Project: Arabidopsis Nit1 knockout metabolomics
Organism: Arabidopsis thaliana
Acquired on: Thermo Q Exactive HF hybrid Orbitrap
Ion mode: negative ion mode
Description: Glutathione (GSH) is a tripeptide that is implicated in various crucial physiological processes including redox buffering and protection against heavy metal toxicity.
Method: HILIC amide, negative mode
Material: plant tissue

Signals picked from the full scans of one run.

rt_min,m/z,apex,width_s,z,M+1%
7.10,129.018,5.0e5,7,-,-
7.10,345.083,3.2e5,3,1,13
7.11,266.088,2.6e6,7,1,10
7.11,142.998,2.3e6,8,1,5
7.11,219.014,9.7e5,11,1,8
7.11,130.957,3.6e5,9,-,-
7.11,299.077,3.3e5,3,1,15
7.11,100.932,3.2e5,3,-,-
7.11,100.039,3.0e5,7,-,-
7.12,61.987,2.8e6,2,-,-
7.13,189.040,1.9e6,3,1,8
7.13,330.120,1.4e6,5,1,16
7.13,196.028,1.2e6,6,-,-
7.13,352.104,8.7e5,3,1,17
7.13,99.008,5.5e5,13,1,5
7.13,100.932,3.6e5,2,-,-
7.14,162.939,3.9e5,5,-,-
7.17,101.023,7.7e5,3,-,-
7.17,61.987,4.3e6,5,-,-
7.17,89.023,1.9e6,5,-,-
7.17,340.126,4.1e5,3,1,15
7.19,216.051,2.9e5,4,1,8
7.19,269.088,7.3e5,3,1,10
7.20,210.044,4.7e5,2,-,-
7.20,329.088,3.3e5,3,1,14
7.20,129.975,3.2e5,8,-,-
7.21,91.002,1.6e6,15,-,-
7.21,75.007,6.2e5,3,-,-
7.22,131.034,3.4e5,5,-,-
7.23,116.034,2.7e5,1,-,-
7.23,464.073,1.2e6,2,1,15
7.23,146.965,5.3e5,3,-,-
7.24,75.007,9.2e5,10,1,2
7.24,162.939,5.0e5,12,-,-
7.24,296.099,4.8e5,3,1,10
7.25,85.028,3.1e5,7,-,-
7.26,283.069,3.2e5,3,1,12
7.29,71.013,3.3e6,4,-,-
7.29,101.023,2.1e6,5,-,-
7.29,259.049,1.4e6,3,1,8
7.29,209.009,6.5e5,3,1,13
7.29,99.008,4.8e5,3,-,-
7.29,155.009,3.7e5,3,-,-
7.30,148.043,2.2e6,3,-,-
7.30,239.020,3.5e5,3,-,-
7.31,340.125,2.6e6,3,1,9
7.31,327.130,8.6e5,4,1,16
7.31,223.064,8.3e5,8,1,10
7.31,116.034,6.9e5,3,-,-
7.31,174.076,5.5e5,12,-,-
7.31,147.065,3.9e5,21,-,-
7.31,98.024,3.2e5,5,-,-
7.31,344.120,2.9e5,3,-,-
7.31,74.023,2.8e5,3,-,-
7.31,91.002,1.8e6,6,-,-
7.32,129.975,6.8e5,11,-,-
7.32,227.019,4.8e5,3,1,11
7.33,131.034,2.5e6,5,-,-
7.33,255.072,2.1e6,12,-,-
7.33,90.026,6.6e5,5,-,-
7.33,111.008,6.2e5,4,1,5
7.34,85.028,9.2e5,4,-,-
7.34,403.125,5.5e5,3,1,17
7.34,219.077,4.4e5,2,-,-
7.34,201.088,3.9e5,2,-,-
7.34,179.012,3.2e5,3,-,-
7.34,384.097,3.1e5,3,1,17
7.34,399.141,2.7e5,2,-,-
7.34,125.023,5.0e5,6,-,-
7.34,228.033,2.7e5,3,-,-
7.35,95.013,6.3e5,5,-,-
7.36,565.178,3.5e6,2,1,23
7.36,385.114,2.2e6,2,1,19
7.36,176.002,5.4e5,7,-,-
7.36,344.099,4.0e5,3,-,-
7.36,469.076,3.5e5,3,-,-
7.38,231.098,3.8e5,3,-,-
7.38,142.050,5.7e5,1,-,-
7.38,339.112,4.2e5,3,1,14
7.38,169.040,3.9e5,2,-,-
7.39,244.119,1.3e6,7,1,11
7.39,100.932,1.2e6,11,-,-
7.39,471.151,1.2e6,3,1,28
7.39,315.072,1.1e6,3,-,-
7.39,129.018,9.9e5,8,-,-
7.39,194.049,8.0e5,12,-,-
7.39,114.027,6.1e5,6,-,-
7.39,179.046,4.4e5,9,-,-
7.39,61.985,3.9e5,2,-,-
7.39,115.920,3.5e5,16,-,-
7.39,374.112,3.1e5,9,-,-
7.40,322.115,1.2e6,3,1,12
7.40,226.035,4.1e5,3,-,-
7.40,144.922,3.9e5,18,-,-
7.41,91.002,1.7e6,6,-,-
7.41,85.028,1.6e6,4,-,-
7.41,233.030,6.8e5,3,-,-
7.41,323.080,3.6e5,3,-,-
7.42,223.025,3.6e5,4,-,-
7.42,553.142,3.4e5,3,1,33
7.43,203.056,1.4e6,3,1,11
7.43,403.125,3.1e5,3,-,-
7.43,370.064,3.1e5,10,-,-
7.43,401.076,3.1e5,7,-,-
7.43,356.121,3.0e5,3,-,-
7.44,95.013,9.5e5,4,-,-
7.44,299.098,5.7e5,9,-,-
7.44,207.029,3.7e5,7,-,-
7.44,149.045,3.2e6,12,1,6
7.44,100.932,1.3e6,4,-,-
7.44,83.013,3.8e5,14,-,-
7.44,327.130,2.8e5,2,-,-
7.45,131.034,3.8e6,7,1,6
7.45,340.125,3.7e6,2,1,13
7.45,158.045,3.1e6,23,-,-
7.45,142.998,2.4e6,13,-,-
7.45,87.007,2.2e6,10,1,4
7.45,173.008,2.1e6,16,1,7
7.45,193.053,2.0e6,8,-,-
7.45,85.028,1.7e6,3,-,-
7.45,373.118,1.3e6,7,-,-
7.45,146.965,1.3e6,7,-,-
7.45,338.110,1.0e6,19,-,-
7.45,99.008,1.0e6,16,1,4
7.45,163.024,9.2e5,12,-,-
7.45,129.975,7.6e5,3,-,-
7.45,383.065,7.4e5,9,1,17
7.45,154.998,6.9e5,14,-,-
7.45,367.105,5.4e5,9,-,-
7.45,73.028,4.3e5,12,-,-
7.45,353.073,4.2e5,8,-,-
7.45,111.008,4.1e5,9,-,-
7.45,60.513,4.0e5,13,-,-
7.45,63.991,3.4e5,11,-,-
7.45,337.151,3.2e5,4,-,-
7.45,264.073,3.0e5,14,-,-
7.45,97.028,2.9e5,13,-,-
7.45,112.039,2.7e5,17,-,-
7.46,315.072,1.2e6,3,1,15
7.46,125.023,8.2e5,4,-,-
7.47,128.958,2.2e6,3,-,-
7.48,314.118,3.4e5,7,-,-
7.48,61.996,3.2e5,3,-,-
7.48,160.007,3.2e5,3,-,-
7.49,129.975,8.2e5,3,-,-
7.50,101.023,3.9e6,3,-,-
7.51,313.114,3.0e6,14,-,-
7.51,358.099,1.6e6,2,-,-
7.51,129.018,1.5e6,9,1,6
7.51,191.019,1.2e6,15,-,-
7.51,202.072,8.9e5,7,1,7
7.51,341.109,8.6e5,3,1,14
7.51,330.104,5.1e5,4,1,6
7.51,368.120,4.9e5,11,1,14
7.51,256.059,2.9e5,20,-,-
7.51,179.100,2.7e5,2,-,-
7.52,283.078,1.2e6,9,1,9
7.52,299.077,9.9e5,3,1,13
7.52,534.019,4.6e5,3,-,-
7.52,144.077,4.4e5,2,-,-
7.52,165.040,3.5e5,14,-,-
7.52,518.045,5.0e5,3,1,22
7.52,223.025,3.6e5,2,-,-
7.53,226.996,1.4e6,3,1,6
7.53,303.036,3.7e5,3,-,-
7.54,236.005,1.2e6,3,1,8
7.54,100.932,1.2e6,3,-,-
7.54,363.116,3.3e5,2,-,-
7.55,146.965,2.1e6,4,-,-
7.55,272.063,1.8e6,2,1,6
7.55,160.061,1.2e6,4,1,7
7.55,172.061,8.2e5,4,1,9
7.55,352.125,6.9e5,4,1,18
7.55,245.043,4.7e5,2,-,-
7.55,359.099,3.2e5,2,1,16
7.55,297.041,2.7e5,2,-,-
7.55,87.008,7.0e5,4,-,-
7.59,248.960,3.5e6,4,1,5
7.59,180.972,2.3e6,3,1,4
7.59,131.034,2.2e6,4,-,-
7.59,316.948,2.1e6,3,1,7
7.59,384.936,1.1e6,3,1,8
7.59,452.923,9.5e5,3,-,-
7.59,520.911,5.5e5,3,-,-
7.59,346.019,4.4e5,4,-,-
7.59,588.899,4.1e5,2,-,-
7.61,572.017,3.5e5,4,-,-
7.62,181.071,2.3e6,5,-,-
7.62,504.029,1.9e6,5,1,16
7.62,278.032,1.5e6,5,1,9
7.62,106.980,1.3e6,6,-,-
7.62,116.071,1.3e6,6,1,5
7.62,196.022,1.3e6,5,1,6
7.62,85.028,1.3e6,7,-,-
7.62,172.097,1.2e6,6,-,-
7.62,296.135,9.8e5,5,-,-
7.62,341.109,5.5e5,5,-,-
7.62,184.058,5.0e5,4,-,-
7.62,338.074,4.5e5,3,-,-
7.62,384.079,4.2e5,4,-,-
